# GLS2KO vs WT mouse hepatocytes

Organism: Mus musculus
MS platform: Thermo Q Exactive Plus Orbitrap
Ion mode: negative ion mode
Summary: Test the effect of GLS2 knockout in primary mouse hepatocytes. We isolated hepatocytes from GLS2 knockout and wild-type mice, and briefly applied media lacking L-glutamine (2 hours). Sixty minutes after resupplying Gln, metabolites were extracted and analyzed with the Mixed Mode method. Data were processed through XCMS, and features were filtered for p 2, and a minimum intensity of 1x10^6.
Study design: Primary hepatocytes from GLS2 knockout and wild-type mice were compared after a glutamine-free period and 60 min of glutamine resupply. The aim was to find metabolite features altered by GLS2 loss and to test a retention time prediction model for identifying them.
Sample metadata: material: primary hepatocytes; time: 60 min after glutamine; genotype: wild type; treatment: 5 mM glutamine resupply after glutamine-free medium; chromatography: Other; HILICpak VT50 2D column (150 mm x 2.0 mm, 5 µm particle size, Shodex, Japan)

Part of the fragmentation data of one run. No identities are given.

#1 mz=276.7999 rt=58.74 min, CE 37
M/Z	Intensity
126.9054	999
276.8001	752

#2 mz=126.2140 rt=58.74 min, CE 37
M/Z	Intensity
92.9983	999
122.5920	972
58.3273	942
65.3208	863
69.7059	801

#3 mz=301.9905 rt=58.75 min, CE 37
M/Z	Intensity
126.9055	999

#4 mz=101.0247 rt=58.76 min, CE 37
M/Z	Intensity
84.9514	999

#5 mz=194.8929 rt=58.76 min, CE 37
M/Z	Intensity
126.9054	999

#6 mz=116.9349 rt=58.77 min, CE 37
M/Z	Intensity
116.9353	999
73.0297	185
110.5200	91
62.2828	90
78.2990	86
65.8290	86

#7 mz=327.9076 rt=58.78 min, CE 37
M/Z	Intensity
126.9053	999
71.0093	57

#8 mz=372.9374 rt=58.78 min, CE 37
M/Z	Intensity
126.9054	999

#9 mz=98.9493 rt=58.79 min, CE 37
M/Z	Intensity
98.9494	999
82.9545	37

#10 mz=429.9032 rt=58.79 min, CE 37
M/Z	Intensity
126.9056	999
71.0476	506
71.0516	273
328.8297	137
343.8300	124
154.1394	120
231.0434	112
117.8619	109

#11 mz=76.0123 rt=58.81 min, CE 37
M/Z	Intensity
76.0125	999
60.8269	111

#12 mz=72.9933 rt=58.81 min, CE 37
M/Z	Intensity
72.1567	999
72.9931	794

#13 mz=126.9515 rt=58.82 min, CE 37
M/Z	Intensity
126.9053	999

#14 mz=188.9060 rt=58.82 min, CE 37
M/Z	Intensity
118.1485	999
179.0413	959
115.0538	902
53.9271	843

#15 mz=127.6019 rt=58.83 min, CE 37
M/Z	Intensity
76.9198	999
56.0820	926

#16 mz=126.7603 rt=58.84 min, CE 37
M/Z	Intensity
126.9054	999

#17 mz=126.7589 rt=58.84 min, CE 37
M/Z	Intensity
126.9054	999
127.0484	6

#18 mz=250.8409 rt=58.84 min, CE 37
M/Z	Intensity
100.9462	999
250.8417	99
74.9519	73
74.0167	60

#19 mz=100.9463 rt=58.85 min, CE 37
M/Z	Intensity
100.9464	999
84.9514	41

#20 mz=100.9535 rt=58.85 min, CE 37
M/Z	Intensity
84.9515	999

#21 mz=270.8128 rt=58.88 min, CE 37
M/Z	Intensity
126.9054	999

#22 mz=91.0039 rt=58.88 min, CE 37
M/Z	Intensity
71.6853	999
57.4803	220
88.7268	186
58.0406	181

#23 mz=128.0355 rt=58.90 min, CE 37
M/Z	Intensity
128.0357	999
61.2606	257
67.8350	226
68.7352	225
112.7195	212

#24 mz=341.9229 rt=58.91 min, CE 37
M/Z	Intensity
126.9054	999
72.6376	43

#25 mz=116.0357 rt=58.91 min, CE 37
M/Z	Intensity
89.0148	999
113.8799	835
79.3640	762

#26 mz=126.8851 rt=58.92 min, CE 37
M/Z	Intensity
126.9053	999

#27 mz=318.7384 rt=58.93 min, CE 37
M/Z	Intensity
318.7377	999
126.9054	202
222.8191	102
268.1863	98
211.9236	87
121.0276	86
248.3085	79

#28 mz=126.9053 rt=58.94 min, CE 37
M/Z	Intensity
126.9054	999

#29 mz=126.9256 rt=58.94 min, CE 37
M/Z	Intensity
126.9054	999

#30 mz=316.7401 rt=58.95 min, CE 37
M/Z	Intensity
316.7403	999
126.9057	260
277.7561	25
63.9085	23

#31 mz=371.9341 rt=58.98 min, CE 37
M/Z	Intensity
126.9055	999

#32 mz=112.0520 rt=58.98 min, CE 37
M/Z	Intensity
112.0519	999

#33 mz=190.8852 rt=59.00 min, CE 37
M/Z	Intensity
190.8859	999
174.8905	504
155.1571	84
150.9185	81

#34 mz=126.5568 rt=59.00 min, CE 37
M/Z	Intensity
126.9054	999

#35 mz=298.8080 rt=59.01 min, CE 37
M/Z	Intensity
126.9055	999
91.9897	476
94.9469	446
84.0769	429

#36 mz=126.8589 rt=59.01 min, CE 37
M/Z	Intensity
126.9054	999

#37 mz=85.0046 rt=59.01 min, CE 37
M/Z	Intensity
85.0044	999
73.4634	526
66.0223	514
66.3923	440
51.5576	440

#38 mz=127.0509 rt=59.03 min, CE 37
M/Z	Intensity
126.9054	999
127.0495	6

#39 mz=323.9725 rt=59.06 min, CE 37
M/Z	Intensity
126.9055	999
251.9508	49

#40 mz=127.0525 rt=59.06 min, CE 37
M/Z	Intensity
126.9054	999

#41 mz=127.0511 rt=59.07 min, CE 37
M/Z	Intensity
126.9053	999

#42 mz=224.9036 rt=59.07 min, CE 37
M/Z	Intensity
126.9052	999

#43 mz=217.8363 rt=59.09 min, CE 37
M/Z	Intensity
217.8367	999
126.9050	509
68.9720	57
87.0966	57

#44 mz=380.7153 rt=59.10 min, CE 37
M/Z	Intensity
126.9053	999
380.7158	128

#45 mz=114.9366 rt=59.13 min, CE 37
M/Z	Intensity
114.9366	999
71.9887	120
71.0142	33
88.9865	28

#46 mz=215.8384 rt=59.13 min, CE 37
M/Z	Intensity
215.8382	999
126.9053	462
208.0516	27
87.6231	26
138.2890	23
72.8416	23
154.5157	22
93.5494	21
97.7568	20
84.4747	20
89.6662	20
83.4987	19

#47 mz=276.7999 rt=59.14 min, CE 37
M/Z	Intensity
126.9054	999
276.8001	937

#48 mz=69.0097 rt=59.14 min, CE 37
M/Z	Intensity
69.0096	999
63.0447	739

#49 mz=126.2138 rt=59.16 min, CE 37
M/Z	Intensity
126.2122	999
125.8990	662

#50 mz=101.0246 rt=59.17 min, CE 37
M/Z	Intensity
84.9514	999

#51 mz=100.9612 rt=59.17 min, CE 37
M/Z	Intensity
84.9515	999

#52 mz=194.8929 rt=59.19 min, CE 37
M/Z	Intensity
126.9054	999

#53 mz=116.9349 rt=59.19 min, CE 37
M/Z	Intensity
116.9352	999
73.0296	503
96.9985	107
101.5100	90
104.3432	88
56.2790	78

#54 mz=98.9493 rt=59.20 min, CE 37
M/Z	Intensity
98.9493	999
82.9544	41

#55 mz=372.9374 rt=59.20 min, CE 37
M/Z	Intensity
126.9054	999
72.2875	45

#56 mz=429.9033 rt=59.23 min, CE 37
M/Z	Intensity
71.0488	999
126.9055	794
158.9011	148
287.3185	146

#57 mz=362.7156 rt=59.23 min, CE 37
M/Z	Intensity
362.7144	999
126.9055	649
150.0813	148
334.4166	145
62.0336	142
156.1724	135

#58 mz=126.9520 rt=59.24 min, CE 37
M/Z	Intensity
126.9054	999

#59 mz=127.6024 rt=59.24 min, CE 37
M/Z	Intensity
72.1564	999
55.4955	253
63.6895	238

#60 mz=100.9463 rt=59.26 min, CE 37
M/Z	Intensity
100.9464	999
84.9514	42
